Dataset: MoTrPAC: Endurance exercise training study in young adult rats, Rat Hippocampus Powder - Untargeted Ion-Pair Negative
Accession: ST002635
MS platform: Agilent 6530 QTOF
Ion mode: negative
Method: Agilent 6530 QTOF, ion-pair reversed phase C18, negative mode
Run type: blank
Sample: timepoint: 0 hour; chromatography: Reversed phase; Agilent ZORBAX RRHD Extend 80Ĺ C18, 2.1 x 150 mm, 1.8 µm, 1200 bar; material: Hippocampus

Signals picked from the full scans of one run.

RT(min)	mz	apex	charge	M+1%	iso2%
2.46	554.971	1.4e3	-	-	-
2.46	530.910	1.0e3	-	-	-
2.46	733.930	9.2e2	-	-	-
2.46	851.912	8.9e2	-	-	-
2.46	672.835	8.3e2	-	-	-
2.46	730.925	7.4e2	-	-	-
2.46	994.866	6.5e2	-	-	-
2.48	738.949	1.7e3	-	-	-
2.48	620.932	1.3e3	-	-	-
2.48	762.961	1.2e3	-	-	-
2.48	748.799	1.0e3	-	-	-
2.48	955.969	1.0e3	-	-	-
2.48	629.882	9.6e2	-	-	-
2.48	706.872	9.3e2	-	-	-
2.48	770.904	7.1e2	-	-	-
2.50	722.971	1.7e3	-	-	-
2.50	790.938	1.3e3	-	-	-
2.50	898.937	1.2e3	-	-	-
2.50	796.877	1.0e3	1	74	-
2.50	721.977	9.4e2	-	-	-
2.50	648.840	8.7e2	-	-	-
2.50	628.022	7.9e2	-	-	-
2.50	960.961	7.7e2	-	-	-
2.50	599.964	7.6e2	-	-	-
2.50	840.874	7.4e2	-	-	-
2.50	797.961	7.2e2	-	-	-
2.50	481.987	7.0e2	-	-	-
2.50	791.878	6.4e2	-	-	-
2.50	678.868	6.4e2	-	-	-
2.51	626.875	1.3e3	-	-	-
2.51	712.875	1.1e3	-	-	-
2.51	611.920	1.1e3	-	-	-
2.51	780.938	1.1e3	-	-	-
2.51	378.902	8.1e2	-	-	-
2.51	454.894	7.2e2	-	-	-
2.53	687.911	1.2e3	-	-	-
2.53	633.959	9.1e2	-	-	-
2.53	650.838	8.7e2	-	-	-
2.53	894.926	8.3e2	-	-	-
2.53	888.845	7.1e2	-	-	-
2.53	874.932	6.9e2	-	-	-
2.53	595.951	6.8e2	-	-	-
2.53	638.859	6.6e2	-	-	-
2.53	826.801	6.5e2	-	-	-
2.53	789.880	6.4e2	-	-	-
2.53	559.972	6.0e2	-	-	-
2.55	774.920	1.6e3	-	-	-
2.55	512.938	1.0e3	-	-	-
2.55	714.892	9.6e2	-	-	-
2.55	771.903	8.9e2	-	-	-
2.55	742.939	7.7e2	-	-	-
2.55	540.928	7.6e2	-	-	-
2.55	1036.942	7.5e2	-	-	-
2.55	860.918	6.2e2	-	-	-
2.56	554.871	1.5e3	-	-	-
2.56	710.876	1.4e3	-	-	-
2.56	639.976	1.3e3	-	-	-
2.56	572.940	1.3e3	-	-	-
2.56	872.878	1.3e3	-	-	-
2.56	856.922	1.2e3	-	-	-
2.56	572.833	1.2e3	-	-	-
2.56	669.005	1.1e3	-	-	-
2.56	733.841	1.1e3	-	-	-
2.56	798.891	1.0e3	-	-	-
2.56	628.877	1.0e3	-	-	-
2.56	568.920	9.7e2	-	-	-
2.56	730.936	8.6e2	-	-	-
2.56	475.970	7.7e2	-	-	-
2.56	615.922	7.4e2	-	-	-
2.56	522.964	6.3e2	-	-	-
2.58	694.911	1.7e3	-	-	-
2.58	518.950	1.0e3	-	-	-
2.58	641.973	9.3e2	-	-	-
2.58	732.826	7.9e2	-	-	-
2.58	682.956	7.8e2	-	-	-
2.58	669.941	7.5e2	-	-	-
2.58	691.907	7.5e2	-	-	-
2.58	469.027	6.8e2	-	-	-
2.58	751.939	6.8e2	-	-	-
2.58	932.908	6.3e2	-	-	-
2.60	652.924	1.7e3	-	-	-
2.60	758.941	9.3e2	-	-	-
2.60	657.950	8.6e2	-	-	-
2.60	876.894	8.1e2	-	-	-
2.60	746.798	7.0e2	-	-	-
2.61	596.951	1.4e3	-	-	-
2.61	600.957	1.2e3	-	-	-
2.61	510.931	1.1e3	-	-	-
2.61	630.880	1.1e3	-	-	-
2.61	808.839	9.8e2	-	-	-
2.61	775.920	9.6e2	-	-	-
2.61	642.969	9.4e2	-	-	-
2.61	429.949	9.1e2	-	-	-
2.61	117.929	8.6e2	-	-	-
2.61	689.913	8.5e2	-	-	-
2.61	478.986	6.9e2	-	-	-
2.61	688.915	6.1e2	-	-	-
2.63	708.883	1.5e3	-	-	-
2.63	698.938	1.5e3	-	-	-
2.63	700.924	1.3e3	-	-	-
2.63	728.842	9.7e2	-	-	-
2.63	764.964	9.5e2	-	-	-
2.63	814.841	8.9e2	-	-	-
2.63	530.918	8.7e2	-	-	-
2.63	854.902	8.3e2	-	-	-
2.63	784.864	6.2e2	-	-	-
2.63	914.817	6.0e2	-	-	-
2.65	716.892	1.2e3	-	-	-
2.65	494.938	1.0e3	-	-	-
2.65	622.973	1.0e3	-	-	-
2.65	980.927	8.2e2	-	-	-
2.65	550.957	7.9e2	-	-	-
2.65	934.909	7.8e2	-	-	-
2.65	940.916	7.4e2	-	-	-
2.65	1080.941	7.4e2	-	-	-
2.66	705.879	8.5e2	-	-	-
2.66	630.956	7.9e2	-	-	-
2.66	651.930	6.4e2	-	-	-
2.68	634.886	1.7e3	-	-	-
2.68	776.909	1.3e3	-	-	-
2.68	796.889	1.2e3	-	-	-
2.68	654.838	1.1e3	-	-	-
2.68	492.941	1.0e3	-	-	-
2.68	726.988	9.6e2	-	-	-
2.68	682.951	7.8e2	-	-	-
2.68	800.946	7.6e2	-	-	-
2.68	834.899	7.0e2	-	-	-
2.70	709.012	7.9e2	-	-	-
2.70	798.877	7.8e2	-	-	-
2.70	804.969	7.7e2	-	-	-
2.70	884.975	7.5e2	-	-	-
2.70	920.955	6.4e2	-	-	-
2.70	916.870	6.3e2	-	-	-
2.71	890.916	9.2e2	-	-	-
2.71	1035.934	6.8e2	-	-	-
2.71	828.808	6.6e2	-	-	-
2.71	560.881	6.2e2	-	-	-
2.73	575.946	1.1e3	-	-	-
2.73	648.836	8.9e2	-	-	-
2.73	604.962	7.7e2	-	-	-
2.73	876.880	7.3e2	-	-	-
2.73	756.870	7.1e2	-	-	-
2.73	910.813	6.0e2	-	-	-
2.73	646.980	6.0e2	-	-	-
2.75	644.985	1.3e3	-	-	-
2.75	662.927	7.6e2	-	-	-
2.75	774.800	6.6e2	-	-	-
2.76	529.918	1.1e3	-	-	-
2.76	832.854	9.1e2	-	-	-
2.76	1040.037	8.7e2	-	-	-
2.76	656.834	8.0e2	-	-	-
2.78	722.968	1.4e3	-	-	-
2.78	794.880	9.8e2	-	-	-
2.78	742.938	7.3e2	-	-	-
2.78	954.873	7.2e2	-	-	-
2.78	536.919	6.4e2	-	-	-
2.78	568.930	6.4e2	-	-	-
2.80	712.873	1.0e3	-	-	-
2.80	612.900	9.3e2	-	-	-
2.80	600.963	9.2e2	-	-	-
2.81	854.917	8.1e2	-	-	-
2.81	713.879	7.9e2	-	-	-
2.81	704.971	7.8e2	-	-	-
2.81	580.932	7.7e2	-	-	-
2.81	730.846	7.5e2	-	-	-
2.81	604.974	6.8e2	-	-	-
2.81	622.004	6.7e2	-	-	-
2.81	706.963	6.7e2	-	-	-
2.83	492.949	1.2e3	-	-	-
2.83	812.827	9.4e2	-	-	-
2.83	472.861	8.9e2	-	-	-
2.83	708.892	8.6e2	-	-	-
2.83	793.882	7.8e2	-	-	-
2.83	735.917	7.5e2	-	-	-
2.83	540.974	6.5e2	-	-	-
2.85	610.910	1.3e3	-	-	-
2.85	710.879	1.3e3	-	-	-
2.85	550.952	1.2e3	-	-	-
2.85	554.869	1.2e3	-	-	-
2.85	652.921	1.1e3	-	-	-
2.85	628.862	7.5e2	-	-	-
2.85	870.873	7.4e2	-	-	-
2.85	750.926	6.4e2	-	-	-
2.86	698.930	1.8e3	-	-	-
2.86	674.943	1.7e3	-	-	-
2.86	518.949	1.3e3	-	-	-
2.86	638.881	9.8e2	-	-	-
2.86	694.896	8.9e2	-	-	-
2.86	896.939	8.0e2	-	-	-
2.86	792.913	7.7e2	-	-	-
2.86	758.875	7.5e2	-	-	-
2.88	738.956	1.3e3	-	-	-
2.88	524.982	7.5e2	-	-	-
2.88	706.879	6.4e2	-	-	-
2.90	834.887	8.4e2	-	-	-
2.90	832.916	6.8e2	-	-	-
2.91	692.912	1.3e3	-	-	-
2.91	600.955	1.2e3	-	-	-
2.91	868.875	6.3e2	-	-	-
2.93	632.888	1.3e3	-	-	-
